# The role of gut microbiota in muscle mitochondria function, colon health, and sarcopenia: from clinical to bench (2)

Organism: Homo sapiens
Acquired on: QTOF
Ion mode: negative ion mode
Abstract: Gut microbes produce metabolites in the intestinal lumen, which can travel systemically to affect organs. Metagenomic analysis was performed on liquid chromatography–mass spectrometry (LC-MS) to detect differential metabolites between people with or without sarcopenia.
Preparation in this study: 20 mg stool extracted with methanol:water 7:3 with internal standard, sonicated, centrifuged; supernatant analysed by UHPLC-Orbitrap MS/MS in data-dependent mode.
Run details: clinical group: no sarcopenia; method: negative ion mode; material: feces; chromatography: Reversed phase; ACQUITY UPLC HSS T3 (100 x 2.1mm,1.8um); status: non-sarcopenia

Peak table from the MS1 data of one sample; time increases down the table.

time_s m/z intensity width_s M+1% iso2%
453 392.190 5.0e2 3 - -
453 863.633 4.8e2 2 - -
453 455.283 4.6e2 3 - -
453 558.325 4.6e2 16 - -
453 451.239 4.3e2 2 - -
453 518.145 4.2e2 3 - -
453 125.025 4.1e2 3 - -
453 539.245 3.8e2 2 - -
453 137.892 3.3e2 2 - -
453 474.291 3.1e2 2 - -
453 556.308 3.1e2 6 - -
453 555.221 4.0e2 2 - -
454 766.534 8.5e2 2 - -
454 197.962 4.8e2 31 - -
454 523.309 3.7e2 7 - -
454 293.176 2.8e2 7 - -
455 434.265 1.4e3 3 29 -
455 387.253 6.7e2 3 - -
455 499.327 3.7e2 4 - -
455 488.237 1.0e3 3 26 -
455 436.335 9.5e2 4 - -
455 332.076 3.4e2 2 - -
456 337.143 1.0e3 3 - -
456 395.279 5.7e2 2 - -
456 194.928 3.9e2 7 - -
456 241.181 3.7e2 5 - -
456 650.865 3.6e2 7 - -
456 381.133 7.3e2 3 - -
456 195.139 5.7e2 2 - -
456 211.946 4.4e2 2 - -
456 198.907 3.4e2 3 - -
457 169.159 6.9e2 37 - -
457 301.157 6.6e2 2 - -
457 475.306 2.6e2 5 - -
458 447.227 1.5e3 5 32 -
458 493.313 1.2e3 7 36 -
458 441.284 4.5e2 10 - -
458 222.829 3.2e2 6 - -
458 519.331 4.2e2 25 - -
458 224.826 2.7e2 6 - -
459 216.880 1.2e3 14 - -
459 521.346 6.8e2 34 - -
459 488.284 6.3e2 4 - -
459 176.837 5.4e2 16 - -
459 178.834 5.3e2 15 - -
459 554.104 3.6e2 3 - -
459 556.310 3.3e2 2 - -
459 513.339 3.0e2 2 - -
459 550.110 1.2e3 5 28 88
459 487.199 8.6e2 2 - -
459 170.887 8.5e2 6 - -
459 571.178 8.2e2 5 35 46
459 497.345 5.8e2 8 - -
459 143.868 5.0e2 25 - -
459 880.485 4.6e2 4 - -
459 423.273 4.6e2 19 - -
459 141.868 3.7e2 3 - -
459 567.386 3.4e2 3 - -
459 515.301 3.3e2 6 - -
459 97.932 2.9e2 5 - -
459 513.286 2.8e2 4 - -
459 512.327 2.4e2 6 - -
460 161.914 1.3e3 4 - -
460 218.876 9.1e2 10 - -
460 558.326 6.8e2 4 - -
460 172.884 5.2e2 13 - -
460 537.228 3.5e2 4 - -
460 277.770 3.4e2 5 - -
460 485.256 1.1e3 6 46 -
460 574.171 8.4e2 3 38 -
460 117.020 4.4e2 32 - -
460 145.865 4.2e2 8 - -
460 137.892 3.8e2 19 - -
461 471.272 9.3e2 7 - -
461 485.324 8.3e2 3 - -
461 553.206 5.2e2 4 - -
461 279.766 4.8e2 6 - -
461 547.257 3.7e2 5 - -
461 550.231 3.7e2 6 - -
461 526.188 2.8e2 2 - -
463 392.288 4.2e2 3 - -
463 311.222 4.0e2 3 - -
463 59.015 9.0e2 6 - -
463 487.340 6.2e2 5 - -
463 337.107 4.8e2 3 - -
463 194.928 3.7e2 4 - -
463 119.947 3.4e2 4 - -
464 427.259 5.6e2 3 - -
464 293.176 4.0e2 6 - -
465 437.341 1.3e3 3 29 -
465 499.329 8.3e2 4 - -
465 500.335 5.1e2 2 - -
465 472.311 4.2e2 2 - -
465 97.932 4.0e2 7 - -
465 270.974 3.0e2 4 - -
466 365.102 7.9e2 3 - -
466 529.867 3.0e2 6 - -
467 483.240 9.0e2 4 36 -
467 494.361 6.9e2 3 - -
467 535.212 4.1e2 3 - -
467 552.088 3.6e2 3 - -
467 493.356 1.1e3 3 - -
467 469.256 1.1e3 5 - -
467 445.211 1.1e3 4 - -
467 548.094 1.1e3 4 - -
467 550.092 8.8e2 4 - -
467 483.288 8.7e2 4 - -
467 447.275 7.9e2 5 - -
467 797.493 7.5e2 2 - -
467 510.307 6.8e2 6 - -
467 487.178 5.8e2 2 - -
467 551.189 4.4e2 3 - -
467 388.159 4.2e2 3 - -
467 548.217 3.7e2 2 - -
468 241.793 8.9e2 39 - -
468 569.163 6.9e2 4 - -
468 243.790 6.5e2 8 - -
468 269.082 4.9e2 4 - -
468 835.571 4.5e2 2 - -
468 507.201 4.3e2 3 - -
468 545.242 3.6e2 3 - -
468 485.287 3.0e2 6 - -
468 524.171 2.6e2 2 - -
468 199.902 2.6e2 5 - -
468 457.330 4.1e2 3 - -
468 277.769 3.1e2 4 - -
469 345.242 3.6e2 13 - -
469 549.287 3.3e2 4 - -
469 311.222 2.6e2 4 - -
470 485.325 4.3e2 2 - -
470 507.323 1.5e3 3 29 36
470 349.214 1.3e3 3 - -
470 376.233 1.0e3 3 - -
471 497.293 4.5e2 12 - -
472 195.933 5.0e2 34 - -
472 270.974 3.8e2 14 - -
472 768.861 3.2e2 49 - -
472 293.177 3.0e2 3 - -
472 474.246 7.2e2 3 - -
472 550.108 7.1e2 3 - -
472 779.543 6.2e2 2 - -
472 350.236 5.7e2 2 - -
472 447.226 5.4e2 3 - -
472 552.107 5.2e2 3 - -
472 471.271 6.9e2 3 - -
473 417.263 5.7e2 3 - -
474 171.104 3.4e2 4 - -
474 178.834 2.4e2 3 - -
474 157.124 3.0e2 4 - -
475 504.332 5.7e2 4 - -
475 194.927 3.4e2 11 - -
475 119.947 3.1e2 5 - -
475 277.770 2.9e2 7 - -
475 198.907 4.3e2 19 - -
475 173.012 3.3e2 4 - -
476 222.952 1.2e3 27 - -
476 499.305 5.0e2 4 - -
476 650.865 3.6e2 24 - -
476 227.165 1.4e3 33 - -
476 515.302 7.9e2 4 - -
476 97.931 4.1e2 8 - -
476 539.355 2.8e2 7 - -
477 408.251 1.1e3 3 - -
477 192.958 7.6e2 11 - -
477 473.217 4.1e2 2 - -
477 255.197 2.5e2 5 - -
479 523.238 1.2e3 6 - -
479 519.367 1.1e3 3 25 -
479 197.906 7.9e2 40 - -
479 877.529 5.5e2 4 - -
479 282.251 5.0e2 34 - -
479 485.324 4.4e2 6 - -
479 496.219 3.6e2 6 - -
479 279.767 2.5e2 4 - -
479 538.186 1.1e3 6 - -
479 241.217 9.4e2 6 - -
479 335.091 6.8e2 3 - -
479 536.229 3.7e2 4 - -
479 520.264 2.5e2 4 - -
480 634.888 3.3e2 24 - -
480 427.261 7.6e2 3 - -
480 463.304 4.9e2 2 - -
481 141.017 9.4e2 35 - -
481 201.025 6.4e2 33 - -
481 160.935 3.0e2 6 - -
482 509.303 3.2e2 2 - -
482 277.769 2.9e2 4 - -
482 471.346 1.1e3 3 - -
482 345.170 2.9e2 2 - -
483 245.895 1.2e3 39 - -
483 211.946 4.8e2 28 - -
483 249.149 7.4e2 4 - -
483 481.351 7.1e2 3 - -
483 457.309 3.6e2 2 - -
484 263.165 8.5e2 3 - -
484 535.398 7.4e2 3 - -
484 293.178 4.5e2 8 - -
484 259.816 3.4e2 8 - -
484 60.988 2.6e2 4 - -
485 587.229 3.7e2 2 - -
485 507.324 3.4e2 3 - -
486 551.303 7.7e2 11 - -
486 407.326 7.5e2 3 - -
486 531.367 6.2e2 2 - -
486 495.367 4.4e2 2 - -
486 143.869 3.2e2 4 - -
486 255.197 2.7e2 5 - -
486 535.311 2.6e2 3 - -
487 768.861 3.4e2 10 - -
487 770.862 3.1e2 17 - -
487 160.936 3.1e2 10 - -
488 351.229 5.1e2 2 - -
488 499.308 3.1e2 9 - -
488 378.247 5.0e2 4 - -
488 520.264 4.1e2 3 - -
488 634.888 3.6e2 12 - -
488 538.328 3.2e2 7 - -
488 211.000 2.7e2 7 - -
489 523.238 1.4e3 4 22 -
489 241.181 7.4e2 20 - -
489 496.220 6.3e2 3 - -
489 183.175 5.2e2 31 - -
489 536.228 4.6e2 3 - -
489 899.510 4.0e2 2 - -
489 400.233 7.8e2 3 - -
489 558.210 2.9e2 2 - -
491 101.002 3.9e2 24 - -
491 585.250 2.8e2 2 - -
491 548.320 7.2e2 3 - -
491 199.902 3.8e2 19 - -
492 102.924 3.1e2 9 - -
492 570.305 2.8e2 2 - -
493 211.946 6.2e2 3 - -
493 210.949 5.0e2 3 - -
493 244.199 3.3e2 6 - -
493 117.019 3.0e2 4 - -
493 465.079 1.4e3 2 - -
494 199.170 4.2e2 6 - -
494 257.211 3.7e2 4 - -
494 198.907 3.4e2 5 - -
494 473.325 1.2e3 2 - -
494 285.206 4.6e2 2 - -
495 473.287 7.4e2 2 - -
495 425.289 6.2e2 5 - -
495 487.271 3.8e2 4 - -
496 449.242 1.4e3 4 27 34
496 531.202 5.6e2 4 - -
496 511.232 5.3e2 5 - -
496 453.321 5.0e2 14 - -
496 556.119 3.7e2 3 - -
496 555.222 3.5e2 2 - -
496 552.125 1.2e3 4 - -
496 554.122 1.1e3 4 - -
496 573.250 8.1e2 2 - -
496 884.517 4.3e2 3 - -
496 518.147 3.9e2 4 - -
496 539.355 3.5e2 3 - -
497 523.362 9.9e2 33 - -
497 516.148 5.1e2 4 - -
497 573.194 8.2e2 4 - -
497 145.865 3.3e2 2 - -
497 60.988 3.1e2 13 - -
497 525.376 2.8e2 8 - -
498 821.530 5.5e2 3 - -
498 529.867 4.0e2 29 - -
498 493.293 1.0e3 7 - -
498 216.880 9.1e2 5 - -
498 477.320 7.9e2 6 42 -
498 515.303 6.1e2 7 - -
498 172.884 3.5e2 3 - -
498 524.366 3.4e2 10 - -
498 575.192 3.2e2 3 - -
498 143.868 3.1e2 3 - -
499 850.608 6.2e2 2 80 -
499 803.540 5.1e2 2 - -
499 534.192 3.3e2 3 - -
500 400.233 5.3e2 2 - -
500 435.330 1.0e3 4 - -
500 516.310 2.7e2 4 - -
501 895.660 1.0e3 3 84 41
501 534.266 9.5e2 3 55 -
501 351.230 8.3e2 4 - -
501 475.311 5.9e2 4 - -
501 171.139 5.4e2 8 - -
501 498.324 5.0e2 3 - -
501 474.246 4.9e2 5 - -
501 471.271 3.3e2 3 - -
501 378.248 9.6e2 3 - -
501 534.302 7.9e2 4 49 -
501 503.260 6.2e2 4 - -
501 550.109 4.0e2 3 - -
501 599.175 3.8e2 3 - -
501 597.177 3.2e2 3 - -
501 500.912 2.9e2 6 - -
502 494.294 5.9e2 6 - -
502 101.925 3.7e2 20 - -
502 488.283 3.6e2 8 - -
502 983.989 3.5e2 41 - -
502 576.251 3.2e2 3 - -
502 346.245 2.5e2 4 - -
503 425.289 7.5e2 4 - -
503 201.802 4.4e2 24 - -
503 518.338 3.2e2 2 - -
504 428.263 4.4e2 8 - -
504 160.936 2.9e2 2 - -
504 551.303 7.8e2 7 43 -
504 565.282 3.0e2 2 - -
505 281.248 1.3e3 16 - -
505 159.939 3.1e2 2 - -
505 183.175 3.0e2 8 - -
506 471.345 5.1e2 4 - -
506 249.185 1.3e3 2 - -
506 257.819 5.5e2 18 - -
506 255.821 4.9e2 18 - -
507 309.206 4.5e2 2 - -
507 201.906 3.1e2 6 - -
507 383.326 7.3e2 4 - -
507 527.336 5.6e2 3 - -
507 195.933 3.9e2 40 - -
508 549.286 3.7e2 3 - -
508 255.197 3.0e2 5 - -
508 522.191 3.7e2 2 - -
509 293.178 1.1e3 5 - -
509 485.302 8.3e2 3 - -
509 512.321 6.0e2 4 54 -
510 160.935 3.5e2 6 - -
510 335.092 6.1e2 3 - -
510 455.315 4.7e2 3 - -
511 269.212 4.5e2 2 - -
511 244.199 4.4e2 13 - -
512 271.227 6.4e2 2 - -
513 101.925 2.9e2 4 - -
513 449.215 1.4e3 3 27 -
513 371.198 1.3e3 3 - -
513 222.952 8.4e2 39 - -
513 369.170 7.8e2 3 - -
513 373.196 4.2e2 2 - -
514 60.988 3.5e2 13 - -
514 425.289 3.9e2 8 - -
514 243.790 3.7e2 10 - -
514 204.970 2.9e2 6 - -
515 192.958 5.0e2 36 - -
516 210.949 4.1e2 15 - -
516 495.330 2.6e2 3 - -
516 216.880 6.5e2 39 - -
516 634.888 3.8e2 36 - -
516 119.948 3.1e2 3 - -
517 460.282 9.5e2 3 - -
517 523.307 3.9e2 12 - -
517 204.970 2.8e2 3 - -
518 415.280 7.6e2 5 - -
518 170.887 4.1e2 37 - -
518 219.845 5.3e2 33 - -
518 553.282 2.8e2 2 - -
519 241.180 8.4e2 24 - -
519 514.337 5.1e2 3 - -
519 521.293 3.6e2 5 - -
519 201.905 3.0e2 9 - -
520 770.860 3.0e2 15 - -
520 537.253 1.4e3 4 26 -
520 534.280 4.8e2 2 - -
521 905.560 1.3e3 3 54 -
521 255.232 1.2e3 4 - -
521 510.235 5.7e2 2 - -
521 114.949 3.7e2 10 - -
521 500.912 3.2e2 7 - -
522 201.025 6.1e2 52 - -
523 471.310 1.2e3 4 36 -
523 197.190 4.9e2 27 - -
525 479.336 6.3e2 13 - -
525 293.211 4.8e2 2 - -
526 101.002 4.1e2 33 - -
526 257.819 3.5e2 12 - -
526 201.802 3.6e2 9 - -
527 445.330 4.1e2 22 - -
527 523.308 3.2e2 4 - -
527 375.274 5.8e2 3 - -
527 351.230 4.6e2 3 - -
527 311.222 4.3e2 6 - -
527 102.924 2.8e2 8 - -
528 483.310 6.0e2 4 - -
528 467.246 5.2e2 6 - -
528 101.925 3.7e2 10 - -
528 505.351 3.7e2 20 - -
528 478.291 3.8e2 2 - -
529 227.165 3.4e2 3 - -
529 199.902 3.2e2 11 - -
529 212.910 2.6e2 5 - -
530 225.926 9.3e2 25 - -
530 197.906 7.2e2 42 - -
530 59.015 5.6e2 46 - -
530 82.954 3.9e2 23 - -
530 141.016 8.7e2 52 - -
530 218.876 4.6e2 42 - -
531 247.170 1.0e3 3 - -
532 423.180 7.3e2 3 - -
532 373.273 6.0e2 2 - -
532 198.907 2.7e2 9 - -
533 295.227 4.4e2 3 - -
534 396.202 5.3e2 3 - -
